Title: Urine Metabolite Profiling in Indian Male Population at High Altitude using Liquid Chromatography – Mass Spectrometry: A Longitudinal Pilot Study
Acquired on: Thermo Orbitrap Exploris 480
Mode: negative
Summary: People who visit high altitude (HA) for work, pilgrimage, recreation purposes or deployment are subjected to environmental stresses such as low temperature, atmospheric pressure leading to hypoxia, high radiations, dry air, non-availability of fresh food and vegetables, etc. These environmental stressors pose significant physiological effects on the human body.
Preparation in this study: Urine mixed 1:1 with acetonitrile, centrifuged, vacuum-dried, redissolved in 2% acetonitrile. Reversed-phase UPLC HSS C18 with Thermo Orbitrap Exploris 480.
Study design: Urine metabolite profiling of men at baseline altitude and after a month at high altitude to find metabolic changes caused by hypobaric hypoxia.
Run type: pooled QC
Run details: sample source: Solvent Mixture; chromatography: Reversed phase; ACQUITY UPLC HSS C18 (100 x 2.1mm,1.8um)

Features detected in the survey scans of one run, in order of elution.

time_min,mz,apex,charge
8.68,311.167,3.4e6,-
8.72,119.035,1.4e7,1
8.72,151.007,2.8e6,-
8.75,173.081,4.7e6,-
8.75,197.081,3.2e6,-
8.75,117.019,2.4e6,-
8.78,151.061,3.6e6,-
8.78,144.066,2.7e6,-
8.78,161.045,2.4e6,-
8.80,201.801,1.3e7,-
8.80,166.832,2.3e6,-
8.83,126.031,5.6e6,-
8.88,119.035,1.5e7,-
8.88,179.054,9.1e6,-
8.88,173.081,4.4e6,-
8.88,185.081,3.3e6,-
8.88,171.066,2.9e6,-
8.89,159.066,4.7e6,-
8.89,168.989,4.5e6,-
8.91,126.031,5.5e6,-
8.93,151.061,3.6e6,-
8.94,199.097,5.4e6,-
8.99,151.007,2.7e6,-
8.99,166.832,2.2e6,-
9.01,187.097,9.6e6,-
9.01,193.815,5.9e6,-
9.01,132.867,2.0e6,-
9.02,181.837,2.8e6,-
9.04,181.071,2.4e6,1
9.06,804.573,1.1e7,1
9.10,193.815,5.9e6,-
9.12,134.061,5.7e6,-
9.12,199.097,5.0e6,-
9.12,151.061,3.8e6,-
9.14,126.031,5.5e6,-
9.14,112.985,3.4e6,-
9.14,250.144,3.0e6,-
9.15,173.081,5.2e6,-
9.18,830.589,9.6e6,1
9.18,134.061,5.6e6,-
9.18,168.989,5.4e6,-
9.18,795.548,3.7e6,-
9.18,112.985,3.2e6,-
9.20,171.066,2.6e6,-
9.23,119.035,1.4e7,-
9.23,201.112,6.0e6,-
9.23,173.081,4.8e6,-
9.23,151.007,2.8e6,-
9.25,133.050,2.8e6,-
9.27,820.560,7.0e6,-
9.28,158.846,3.7e6,-
9.30,796.540,2.9e6,-
9.30,197.081,2.7e6,-
9.31,255.821,3.4e6,-
9.35,134.061,6.7e6,-
9.36,144.066,2.7e6,-
9.38,126.031,4.4e6,1
9.38,135.029,2.6e6,-
9.40,794.544,8.1e6,-
9.40,159.066,4.0e6,-
9.40,158.846,3.7e6,-
9.40,179.840,3.0e6,-
9.40,132.867,2.5e6,-
9.40,822.556,2.3e6,-
9.41,193.815,7.9e6,-
9.41,201.112,5.7e6,-
9.41,185.081,3.4e6,-
9.41,181.837,2.8e6,-
9.41,168.030,2.3e6,-
9.43,126.031,4.5e6,-
9.44,821.563,3.6e6,-
9.44,157.050,3.0e6,-
9.46,112.985,3.3e6,-
9.49,187.097,7.2e6,-
9.49,117.019,2.0e6,-
9.52,179.054,8.2e6,-
9.52,201.112,5.7e6,-
9.52,173.081,4.0e6,-
9.52,151.061,3.1e6,-
9.54,126.031,4.4e6,-
9.54,257.818,3.8e6,-
9.54,160.061,2.0e6,-
9.61,119.035,1.2e7,-
9.61,134.894,2.7e6,-
9.65,132.867,2.5e6,-
9.65,155.865,2.3e6,-
9.65,205.839,2.2e6,-
9.67,153.868,4.3e6,-
9.70,179.054,7.6e6,1
9.70,159.066,3.5e6,-
9.70,151.061,3.3e6,-
9.72,187.097,5.1e6,-
9.72,414.084,3.0e6,1
9.73,404.055,1.3e7,1
9.73,408.049,4.1e6,1
9.77,153.868,6.8e6,-
9.78,155.865,5.1e6,-
9.78,100.933,3.3e6,-
9.80,173.081,2.9e6,-
9.82,155.865,5.5e6,-
9.82,115.920,2.3e6,-
9.86,164.839,3.6e6,-
9.86,204.980,3.2e6,-
9.86,167.836,2.7e6,-
9.88,490.109,8.9e6,1
9.88,136.891,7.8e6,-
9.88,187.006,7.8e6,-
9.88,196.811,4.3e6,-
9.88,325.183,3.5e6,1
9.88,132.867,3.2e6,-
9.88,365.245,3.1e6,-
9.88,135.894,3.1e6,-
9.88,429.193,2.9e6,-
9.88,169.833,2.8e6,-
9.88,466.133,2.5e6,-
9.88,265.147,2.4e6,-
9.88,494.103,2.0e6,1
9.90,158.846,2.2e6,-
9.95,116.928,3.0e6,-
9.96,172.842,3.2e6,-
9.96,414.084,2.5e6,1
9.98,372.141,2.8e6,1
9.99,406.052,1.0e7,1
9.99,155.865,8.0e6,-
10.01,404.055,1.1e7,-
10.01,362.113,2.7e6,1
10.03,134.894,1.5e7,-
10.06,157.862,2.1e6,-
10.06,154.868,2.1e6,-
10.09,168.989,1.3e7,-
10.09,416.073,6.3e6,1
10.09,112.985,3.5e6,-
10.09,374.130,3.4e6,1
10.09,355.157,2.5e6,-
10.11,128.035,5.8e6,-
10.12,153.868,1.6e7,-
10.12,155.865,9.9e6,-
10.16,404.055,1.0e7,1
10.16,100.933,8.4e6,-
10.16,115.920,3.7e6,-
10.16,408.049,2.9e6,1
10.16,414.084,1.9e6,-
10.17,372.141,2.7e6,1
10.19,144.923,1.9e6,-
10.20,128.035,5.2e6,-
10.20,207.836,2.4e6,-
10.22,168.989,1.4e7,-
10.22,212.978,5.6e6,1
10.22,174.839,3.0e6,-
10.22,167.836,2.0e6,-
10.24,153.868,1.2e7,-
10.25,179.054,3.1e6,-
10.29,195.814,3.0e6,-
10.32,193.815,1.1e7,-
10.32,187.006,8.9e6,1
10.32,393.276,7.7e6,1
10.32,518.140,6.5e6,1
10.32,204.980,4.9e6,1
10.32,196.811,4.4e6,-
10.32,212.001,3.7e6,1
10.32,162.842,3.6e6,-
10.32,457.224,3.3e6,1
10.32,172.991,3.2e6,-
10.32,203.001,2.9e6,-
10.32,188.986,2.8e6,-
10.32,218.996,2.2e6,-
10.32,522.134,2.1e6,1
10.37,155.865,6.9e6,-
10.37,115.920,4.1e6,-
10.38,136.891,4.2e6,-
10.38,132.867,3.9e6,-
10.41,155.865,7.2e6,-
10.41,128.035,4.5e6,-
10.41,119.035,3.7e6,-
10.45,100.933,7.7e6,-
10.48,153.868,1.2e7,-
10.48,155.865,7.9e6,-
10.50,168.989,1.3e7,-
10.50,134.894,7.3e6,-
10.51,444.104,6.7e6,1
10.51,402.162,2.9e6,1
10.51,448.098,2.1e6,1
10.53,112.985,2.8e6,-
10.56,196.995,4.6e6,-
10.58,132.867,3.9e6,-
10.58,195.999,3.7e6,-
10.58,136.891,3.6e6,-
10.58,172.842,3.0e6,-
10.58,174.839,2.8e6,-
10.58,167.836,2.5e6,-
10.58,113.002,1.9e6,-
10.64,115.920,3.4e6,-
10.64,112.985,3.1e6,-
10.66,128.035,3.6e6,-
10.71,153.868,6.2e6,-
10.71,112.985,3.8e6,-
10.71,323.105,2.4e6,-
10.72,195.814,2.5e6,-
10.79,168.989,1.0e7,-
10.79,255.821,2.0e6,-
